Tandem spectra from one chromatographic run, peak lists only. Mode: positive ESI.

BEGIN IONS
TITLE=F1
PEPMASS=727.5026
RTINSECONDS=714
685.433 100
686.436 18
662.441 14
725.509 12
724.580 12
627.463 11
219.113 10
589.510 10
320.858 9
492.376 9
620.436 9
687.453 9
265.963 9
638.523 9
119.087 9
542.338 9
138.104 9
279.161 9
331.253 9
568.452 9
714.569 9
661.401 8
END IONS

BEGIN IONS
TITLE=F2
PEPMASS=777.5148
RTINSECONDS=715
777.515 100
523.286 26
773.515 18
158.959 15
774.886 15
774.575 15
775.548 14
775.451 12
200.956 12
331.130 12
145.050 11
721.877 11
519.304 11
710.479 11
239.142 11
501.290 10
315.256 10
499.357 10
775.878 10
355.888 10
391.221 10
447.388 10
END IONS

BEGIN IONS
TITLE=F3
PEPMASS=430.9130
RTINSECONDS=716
226.952 100
429.320 27
158.966 16
415.249 12
322.838 10
429.205 9
252.872 9
381.193 8
228.955 8
141.128 8
259.110 7
311.297 7
344.728 7
405.348 7
227.953 7
415.318 7
295.080 7
428.231 6
429.159 6
429.247 4
END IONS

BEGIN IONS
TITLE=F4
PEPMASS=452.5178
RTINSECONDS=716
452.517 100
187.041 8
131.968 8
155.068 7
450.213 7
450.750 7
394.224 7
450.281 7
337.176 7
413.263 7
435.235 7
438.317 7
385.171 6
143.085 6
335.319 6
450.462 6
393.211 6
END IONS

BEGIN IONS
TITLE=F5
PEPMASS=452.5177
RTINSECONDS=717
452.516 100
404.756 6
320.854 6
107.084 5
156.143 5
174.128 5
327.342 5
449.276 5
445.278 4
413.258 4
449.193 4
END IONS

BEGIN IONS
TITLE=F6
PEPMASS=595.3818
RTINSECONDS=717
595.382 100
525.290 28
254.280 12
550.593 11
593.254 11
354.898 11
282.318 11
108.081 10
578.422 10
593.364 10
526.287 10
492.542 9
337.217 9
550.704 9
447.738 9
591.888 9
265.181 8
593.427 8
226.950 8
353.198 8
266.086 8
456.855 8
END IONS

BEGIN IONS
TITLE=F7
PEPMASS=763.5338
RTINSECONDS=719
763.530 100
495.298 30
509.301 16
761.576 15
337.224 14
692.420 14
561.384 12
310.931 12
658.368 12
362.933 11
506.367 11
430.910 11
313.260 11
226.953 10
374.315 10
420.922 10
505.311 10
610.272 10
625.848 10
635.253 10
311.349 10
353.152 10
END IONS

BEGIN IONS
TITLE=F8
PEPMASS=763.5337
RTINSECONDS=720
763.537 100
495.294 25
761.540 17
124.121 14
761.852 14
108.079 13
496.286 13
246.126 12
207.100 12
727.491 12
605.454 11
624.410 11
760.458 11
438.800 11
496.336 11
509.297 11
700.614 10
760.605 10
219.213 10
265.168 10
121.104 10
656.404 10
END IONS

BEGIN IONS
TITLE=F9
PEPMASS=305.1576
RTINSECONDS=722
305.158 100
303.103 13
303.140 7
201.788 3
193.119 3
221.148 3
157.024 2
207.141 2
214.851 2
244.154 2
245.125 2
256.950 2
123.112 2
174.147 2
231.163 2
113.058 2
143.062 2
186.082 2
293.888 2
END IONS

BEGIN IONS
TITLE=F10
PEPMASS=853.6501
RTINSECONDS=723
853.655 100
585.453 25
851.641 17
851.606 14
851.618 13
583.253 13
291.191 12
226.951 12
586.452 11
563.472 11
791.525 9
851.495 9
587.479 9
597.404 8
851.398 8
719.847 8
850.683 7
850.728 7
292.200 7
849.616 7
599.425 6
851.131 6
END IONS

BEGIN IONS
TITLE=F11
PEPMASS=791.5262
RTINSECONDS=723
791.526 100
537.302 26
789.478 16
563.465 14
787.552 14
789.930 14
789.394 12
565.472 11
665.539 11
158.963 11
494.561 11
770.540 11
347.254 9
244.173 9
514.228 9
589.122 9
633.425 9
127.045 9
756.525 9
752.652 9
285.246 8
290.167 8
END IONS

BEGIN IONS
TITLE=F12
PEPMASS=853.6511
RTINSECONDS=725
853.654 100
585.456 31
291.191 19
599.426 19
791.525 17
226.948 12
851.864 10
537.303 10
600.429 9
851.613 9
586.452 8
524.638 8
224.207 8
669.988 8
323.186 7
378.905 7
205.198 7
292.192 7
609.183 7
155.103 7
331.216 7
349.148 7
END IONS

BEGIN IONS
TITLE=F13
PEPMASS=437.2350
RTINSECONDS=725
437.236 100
435.211 13
406.223 9
297.740 8
102.090 7
435.287 7
375.199 7
200.950 7
233.063 6
217.108 6
403.424 6
157.085 6
434.207 5
323.183 5
301.187 5
371.167 5
393.205 5
END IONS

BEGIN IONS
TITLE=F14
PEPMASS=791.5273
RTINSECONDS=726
791.529 100
537.306 15
538.307 7
311.253 6
757.043 5
789.486 5
788.646 3
227.054 3
285.089 2
226.950 2
539.298 2
537.228 2
787.571 2
515.253 2
789.582 2
471.265 2
122.037 2
289.125 2
430.913 2
515.326 2
297.190 2
145.047 2
END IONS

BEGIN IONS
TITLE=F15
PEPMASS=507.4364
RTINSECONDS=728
507.437 100
437.233 12
505.413 11
372.171 9
464.512 6
505.514 6
271.137 6
467.823 6
505.149 6
291.236 5
505.378 5
188.066 5
256.270 5
238.902 5
217.913 5
442.309 5
167.145 5
504.502 5
249.221 5
266.294 5
491.824 5
226.957 4
END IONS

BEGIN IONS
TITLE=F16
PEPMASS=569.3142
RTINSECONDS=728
569.312 100
226.953 32
566.618 29
158.968 19
430.910 15
362.925 14
567.368 14
526.466 12
122.094 12
326.309 11
484.183 11
227.199 10
261.071 10
364.933 10
376.258 10
133.103 10
327.205 10
467.527 10
552.218 10
567.288 10
282.312 9
283.279 9
END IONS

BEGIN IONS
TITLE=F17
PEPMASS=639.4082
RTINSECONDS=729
639.408 100
637.405 17
637.532 10
430.909 10
636.423 9
637.702 7
569.313 7
233.114 6
304.285 6
635.536 6
636.494 6
282.329 5
636.574 5
385.240 5
636.884 5
294.205 5
597.480 5
636.727 5
172.114 5
379.190 5
636.934 5
165.121 4
END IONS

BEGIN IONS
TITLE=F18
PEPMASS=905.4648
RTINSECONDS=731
837.477 100
839.490 83
905.471 65
840.490 47
838.476 38
583.247 25
903.569 25
226.951 18
584.256 16
581.232 15
362.930 14
841.496 14
582.249 10
770.858 9
840.679 8
206.975 8
842.512 8
835.515 8
902.561 8
427.864 7
600.490 7
832.612 7
END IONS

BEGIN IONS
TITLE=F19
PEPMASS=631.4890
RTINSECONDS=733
631.489 100
362.921 31
226.951 23
158.965 15
629.381 15
561.401 13
430.912 12
262.147 10
379.203 10
629.095 10
122.099 9
366.213 9
375.264 9
430.834 9
593.842 9
627.434 9
536.479 9
629.488 9
105.068 9
129.987 9
432.330 9
306.206 8
END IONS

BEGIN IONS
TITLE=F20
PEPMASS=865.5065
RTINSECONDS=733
865.511 100
863.626 65
863.501 29
583.250 15
541.381 15
151.153 14
582.485 13
603.538 12
323.201 12
467.381 12
591.483 12
861.628 12
468.374 11
359.212 11
609.268 11
862.550 11
335.222 11
217.106 11
265.983 11
309.242 11
571.390 11
314.287 11
END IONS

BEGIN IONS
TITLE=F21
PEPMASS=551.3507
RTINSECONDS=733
551.358 100
321.217 23
173.077 22
492.547 19
481.263 18
270.240 18
548.463 16
548.608 16
549.347 14
322.221 14
189.163 13
468.242 13
134.071 12
155.105 12
155.071 11
320.231 11
373.227 11
172.057 10
328.305 10
320.206 10
331.222 10
455.318 10
END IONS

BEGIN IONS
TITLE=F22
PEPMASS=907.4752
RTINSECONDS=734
839.491 100
837.480 85
907.472 82
583.255 37
838.478 37
905.462 34
840.492 26
226.948 25
903.569 16
905.572 13
841.493 11
904.572 10
905.670 9
581.228 9
904.662 9
566.888 8
362.925 8
485.148 7
702.863 7
839.289 7
903.662 7
329.188 7
END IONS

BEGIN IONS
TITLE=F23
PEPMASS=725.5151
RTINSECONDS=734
725.517 100
685.435 21
497.312 19
686.436 12
469.275 12
470.277 9
185.039 8
721.461 7
687.441 7
313.273 6
721.602 6
498.308 6
723.507 6
723.630 6
721.559 6
151.125 6
565.339 5
127.043 5
528.390 5
101.027 5
179.066 5
107.099 5
END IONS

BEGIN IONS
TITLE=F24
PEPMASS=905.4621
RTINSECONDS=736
837.479 100
905.463 85
839.488 76
903.547 48
838.481 37
226.950 34
583.256 22
581.236 19
841.481 16
584.253 15
840.489 15
770.854 14
838.595 14
903.695 12
901.533 11
702.857 11
566.977 9
902.643 9
643.471 9
651.442 9
903.464 9
521.255 8
END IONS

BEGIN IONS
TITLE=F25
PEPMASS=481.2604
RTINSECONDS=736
481.262 100
441.298 15
240.233 11
444.375 11
385.233 10
440.135 9
337.169 9
256.267 8
259.280 8
183.180 8
343.920 8
244.225 8
299.183 8
371.168 8
418.423 8
478.289 8
254.289 7
442.294 7
446.719 7
478.259 7
464.531 7
479.247 6
END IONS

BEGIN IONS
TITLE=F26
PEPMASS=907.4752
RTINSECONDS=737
839.493 100
838.481 67
907.478 60
837.474 54
840.487 48
905.461 38
226.951 24
841.497 21
583.254 20
903.554 19
452.484 18
903.769 17
362.923 16
584.254 16
581.235 14
842.481 14
585.256 14
905.581 14
770.859 12
904.639 12
575.275 11
904.581 11
END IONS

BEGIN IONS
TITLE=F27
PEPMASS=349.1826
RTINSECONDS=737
349.183 100
347.132 10
226.948 7
263.166 6
347.176 6
234.932 6
310.023 6
171.137 5
262.053 5
347.269 5
END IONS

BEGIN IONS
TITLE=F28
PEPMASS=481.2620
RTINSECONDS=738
481.257 100
479.242 13
478.446 11
460.781 9
479.283 8
149.024 7
478.289 7
479.487 7
441.292 7
465.531 7
478.251 7
303.099 7
411.111 7
252.145 7
310.314 7
478.777 7
440.140 6
310.188 6
344.219 6
395.127 6
479.579 6
442.302 6
END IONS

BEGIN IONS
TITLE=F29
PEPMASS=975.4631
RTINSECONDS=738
837.479 100
839.488 84
975.455 44
226.947 37
838.471 35
907.482 24
840.499 23
973.451 22
841.499 20
973.685 16
908.481 15
931.469 15
430.921 14
522.628 14
773.503 13
466.530 13
930.455 13
971.677 13
411.187 12
576.251 12
199.147 12
583.247 12
END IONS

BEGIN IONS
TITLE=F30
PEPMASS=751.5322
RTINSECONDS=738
751.533 100
709.379 67
711.381 29
710.386 29
712.382 15
497.309 11
495.291 3
713.378 3
498.315 2
694.360 2
693.345 2
747.850 2
313.274 1
496.291 1
748.574 1
END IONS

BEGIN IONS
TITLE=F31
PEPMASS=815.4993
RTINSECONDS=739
751.531 100
815.506 89
752.542 21
591.496 18
589.483 17
313.274 14
353.270 12
497.307 12
592.495 12
590.479 11
351.253 10
149.014 9
219.222 8
127.038 8
813.057 7
812.474 7
776.750 7
147.115 7
652.418 7
177.130 7
185.041 7
645.543 7
END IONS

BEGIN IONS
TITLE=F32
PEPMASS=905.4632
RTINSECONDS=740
839.488 100
837.473 79
905.464 57
226.953 56
583.254 46
840.494 46
838.472 42
903.568 40
841.499 31
835.455 25
581.245 22
751.524 20
901.656 15
607.286 15
770.857 14
585.248 14
903.674 14
606.273 13
358.198 13
430.909 12
902.591 12
400.320 12
END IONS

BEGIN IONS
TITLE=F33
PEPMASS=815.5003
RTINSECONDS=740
751.532 100
815.504 43
752.534 38
497.312 17
495.294 13
591.497 11
299.080 9
813.585 8
812.469 7
773.519 7
518.397 7
299.204 7
590.495 7
592.507 6
813.463 6
753.552 6
813.573 6
221.015 6
268.175 6
481.311 5
167.017 5
314.275 5
END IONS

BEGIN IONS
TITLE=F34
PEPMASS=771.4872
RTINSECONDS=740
771.483 100
226.950 31
214.151 14
498.905 13
769.563 13
566.891 12
769.451 12
768.582 12
336.136 11
258.106 11
469.918 11
299.056 10
769.651 10
632.423 10
371.225 9
683.937 9
126.026 9
257.103 9
235.121 9
239.247 9
261.139 9
702.395 9
END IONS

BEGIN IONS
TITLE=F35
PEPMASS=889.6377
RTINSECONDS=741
751.531 100
752.537 55
753.536 15
885.552 11
887.545 10
754.546 9
497.307 9
887.687 8
886.558 8
313.271 7
885.635 7
793.547 7
498.312 6
61.984 6
413.309 6
449.302 6
241.184 6
495.291 5
466.537 5
887.642 5
529.329 5
827.546 5
END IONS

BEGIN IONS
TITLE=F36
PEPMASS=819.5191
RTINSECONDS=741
751.535 100
752.538 46
753.540 13
817.508 11
816.508 6
497.308 6
773.515 5
815.499 4
819.516 4
495.296 3
591.489 3
754.535 3
774.526 3
259.075 2
592.506 2
END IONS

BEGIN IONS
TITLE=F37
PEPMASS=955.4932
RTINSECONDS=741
751.532 100
752.535 39
909.480 35
953.668 24
910.484 21
497.304 16
773.511 12
496.298 12
537.314 12
536.280 10
452.819 9
754.542 9
299.078 8
537.359 8
181.080 8
449.117 7
825.466 7
691.479 7
879.648 7
495.302 7
374.258 7
434.306 7
END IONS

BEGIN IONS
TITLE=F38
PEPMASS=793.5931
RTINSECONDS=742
793.590 100
245.117 48
363.267 12
297.187 12
642.559 12
549.472 12
756.522 12
227.104 11
281.140 11
550.518 11
635.375 11
540.390 11
524.282 10
690.475 10
288.195 10
539.378 10
247.116 10
473.280 10
790.870 10
147.043 10
149.136 10
246.118 10
END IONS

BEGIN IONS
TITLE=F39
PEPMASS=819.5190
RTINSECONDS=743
751.532 100
752.538 60
497.309 16
753.536 14
495.292 8
498.312 7
817.514 7
816.508 6
496.289 5
815.506 5
773.515 5
592.497 4
591.495 3
774.515 2
537.296 2
754.544 2
752.685 2
593.495 2
299.073 2
END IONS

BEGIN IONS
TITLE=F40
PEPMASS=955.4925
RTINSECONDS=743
751.534 100
752.538 43
158.962 24
773.523 23
909.495 22
497.308 21
226.953 18
441.300 15
535.304 13
819.511 13
891.523 12
299.067 12
402.186 11
953.667 11
495.287 11
910.495 11
951.655 11
952.643 11
499.313 10
522.585 10
537.300 10
331.225 9
END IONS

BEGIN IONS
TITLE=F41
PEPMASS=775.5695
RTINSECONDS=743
775.568 100
771.499 25
772.485 22
495.293 20
521.317 18
523.327 17
497.304 15
674.461 13
474.658 13
552.027 13
773.736 12
365.145 11
773.476 11
293.149 11
490.352 11
749.532 11
522.315 11
545.444 11
535.335 10
265.983 10
321.196 10
335.262 10
END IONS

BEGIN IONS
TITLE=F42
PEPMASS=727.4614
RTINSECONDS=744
727.459 100
685.433 46
686.430 15
725.469 12
303.169 11
723.438 9
724.514 9
662.448 9
692.489 9
567.504 9
388.855 9
474.333 9
135.115 8
207.098 8
662.231 8
696.481 8
184.892 8
201.164 8
360.272 8
375.213 8
412.351 7
235.204 7
END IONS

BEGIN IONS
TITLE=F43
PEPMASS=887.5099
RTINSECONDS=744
751.531 100
752.537 54
885.547 26
753.554 13
825.529 10
475.333 9
826.531 7
497.301 7
498.300 6
785.547 6
777.561 6
629.475 6
433.278 5
885.649 5
466.531 5
377.371 5
488.246 5
883.625 5
165.122 5
531.295 5
585.456 5
883.741 5
END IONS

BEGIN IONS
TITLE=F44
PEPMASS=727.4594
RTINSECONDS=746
727.462 100
685.435 69
725.468 14
122.105 12
129.992 12
529.315 12
415.939 11
591.503 10
273.178 10
420.893 10
429.334 10
455.193 10
327.274 10
383.286 10
500.353 10
658.380 10
687.437 10
449.348 9
725.597 9
247.208 9
311.272 9
392.868 9
END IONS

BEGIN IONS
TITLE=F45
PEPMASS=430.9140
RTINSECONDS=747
226.951 100
158.963 17
429.320 16
294.937 13
429.171 12
263.124 9
362.928 8
133.082 7
115.070 7
428.229 7
184.884 7
277.182 7
226.774 6
228.952 6
360.166 6
259.110 6
429.235 6
226.992 6
428.312 6
429.277 5
END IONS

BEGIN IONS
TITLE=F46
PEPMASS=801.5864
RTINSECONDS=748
801.586 100
226.948 26
123.107 13
735.571 12
799.480 12
409.218 11
430.905 10
420.832 10
136.110 10
309.032 10
362.930 10
799.759 10
142.127 9
798.610 9
205.118 8
725.479 8
137.112 8
577.475 8
549.336 8
701.505 8
228.949 8
522.300 8
END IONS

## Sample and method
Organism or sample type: Cyanobacteria
Acquired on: maXis
Preparation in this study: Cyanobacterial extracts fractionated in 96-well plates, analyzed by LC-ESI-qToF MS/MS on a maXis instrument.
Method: LC-ESI-qToF MS/MS, maXis
Project: Cyanobacteria
MassIVE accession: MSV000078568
